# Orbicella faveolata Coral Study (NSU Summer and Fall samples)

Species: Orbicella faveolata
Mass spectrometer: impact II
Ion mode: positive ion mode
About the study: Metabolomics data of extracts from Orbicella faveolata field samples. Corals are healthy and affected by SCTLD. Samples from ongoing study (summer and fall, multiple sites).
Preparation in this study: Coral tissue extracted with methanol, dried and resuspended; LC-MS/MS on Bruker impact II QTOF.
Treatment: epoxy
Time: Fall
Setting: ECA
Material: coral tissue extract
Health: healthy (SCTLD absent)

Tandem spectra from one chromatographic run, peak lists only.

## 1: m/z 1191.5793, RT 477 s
```text
155.093 | 132
277.116 | 87
382.188 | 46
399.213 | 580
680.291 | 37
1191.578 | 999
```

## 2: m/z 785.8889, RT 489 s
```text
110.071 | 237
249.124 | 262
277.118 | 534
348.201 | 46
390.202 | 112
407.229 | 160
428.155 | 130
785.886 | 999
```

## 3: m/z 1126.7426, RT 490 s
```text
86.097 | 355
136.075 | 466
185.165 | 153
213.159 | 157
215.139 | 77
284.126 | 17
326.243 | 79
439.327 | 17
1122.493 | 25
1126.740 | 999
```

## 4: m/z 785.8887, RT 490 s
```text
110.071 | 219
277.118 | 353
390.202 | 71
785.885 | 999
```

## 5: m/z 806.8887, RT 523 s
```text
86.096 | 524
131.118 | 125
249.123 | 600
277.118 | 999
390.202 | 229
407.228 | 612
704.266 | 49
798.371 | 322
806.884 | 505
```

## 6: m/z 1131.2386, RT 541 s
```text
86.096 | 259
226.118 | 738
277.118 | 748
380.183 | 999
432.187 | 676
493.267 | 434
1047.477 | 399
1108.557 | 414
```

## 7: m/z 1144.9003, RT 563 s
```text
152.071 | 52
277.118 | 219
474.188 | 496
1144.898 | 999
```

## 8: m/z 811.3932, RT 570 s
```text
86.096 | 704
277.118 | 999
390.202 | 251
```

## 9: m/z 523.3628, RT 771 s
```text
86.096 | 99
125.000 | 83
184.073 | 999
236.149 | 322
252.063 | 37
```

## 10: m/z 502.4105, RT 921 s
```text
93.070 | 49
236.149 | 999
361.273 | 255
502.409 | 637
```

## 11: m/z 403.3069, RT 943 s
```text
73.028 | 21
136.061 | 705
171.137 | 999
```

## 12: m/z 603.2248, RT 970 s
```text
484.188 | 45
498.206 | 279
527.208 | 242
603.222 | 999
```

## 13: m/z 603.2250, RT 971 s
```text
471.216 | 36
498.205 | 285
527.209 | 206
603.223 | 999
```

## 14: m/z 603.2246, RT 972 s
```text
482.211 | 36
499.213 | 283
527.209 | 163
603.223 | 999
```

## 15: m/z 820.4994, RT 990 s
```text
86.097 | 26
137.060 | 71
184.074 | 999
249.185 | 54
277.181 | 266
617.479 | 34
635.487 | 27
802.486 | 41
818.604 | 27
820.497 | 119
```

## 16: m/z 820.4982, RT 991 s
```text
86.097 | 39
137.060 | 88
184.074 | 999
231.175 | 44
249.186 | 85
277.180 | 338
341.305 | 48
617.477 | 53
635.488 | 32
802.486 | 53
820.496 | 147
```

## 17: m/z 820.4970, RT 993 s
```text
184.074 | 999
277.181 | 254
341.306 | 45
351.217 | 29
617.480 | 109
818.601 | 38
820.497 | 195
```

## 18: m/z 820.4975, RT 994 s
```text
86.096 | 39
137.060 | 87
146.982 | 21
184.073 | 999
249.186 | 70
277.181 | 292
617.479 | 41
635.489 | 27
802.486 | 58
818.599 | 40
820.496 | 122
```

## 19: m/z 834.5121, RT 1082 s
```text
86.097 | 39
184.074 | 999
249.186 | 80
277.181 | 435
617.480 | 56
649.505 | 41
802.486 | 51
834.514 | 195
```

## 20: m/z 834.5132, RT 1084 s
```text
86.097 | 38
111.045 | 42
137.060 | 174
184.074 | 999
231.175 | 71
249.186 | 139
277.181 | 788
341.308 | 38
617.480 | 95
649.506 | 88
802.487 | 66
834.515 | 355
```

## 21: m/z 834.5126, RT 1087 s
```text
86.097 | 40
111.044 | 36
137.061 | 181
184.074 | 999
231.175 | 88
249.186 | 181
277.181 | 879
341.307 | 55
617.479 | 94
649.505 | 92
802.486 | 91
834.515 | 365
```

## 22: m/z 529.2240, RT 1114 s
```text
103.039 | 133
157.050 | 52
389.270 | 422
456.232 | 220
529.225 | 999
```

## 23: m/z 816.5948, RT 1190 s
```text
104.107 | 477
146.982 | 165
184.074 | 999
522.381 | 47
798.588 | 54
814.650 | 187
816.598 | 556
```

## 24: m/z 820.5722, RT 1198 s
```text
104.107 | 483
132.102 | 169
184.074 | 999
818.605 | 61
820.573 | 403
```

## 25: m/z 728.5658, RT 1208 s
```text
85.029 | 34
104.107 | 941
132.102 | 315
184.073 | 105
728.566 | 999
```

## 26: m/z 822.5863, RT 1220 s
```text
104.107 | 954
132.102 | 301
184.073 | 999
820.574 | 99
822.589 | 926
```

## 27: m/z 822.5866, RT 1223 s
```text
104.107 | 949
132.102 | 317
184.073 | 626
820.574 | 53
822.589 | 999
```

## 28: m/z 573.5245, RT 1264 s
```text
81.070 | 31
95.086 | 31
123.081 | 132
179.143 | 566
573.524 | 999
```

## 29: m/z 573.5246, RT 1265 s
```text
81.070 | 38
179.143 | 534
349.275 | 190
573.523 | 999
```
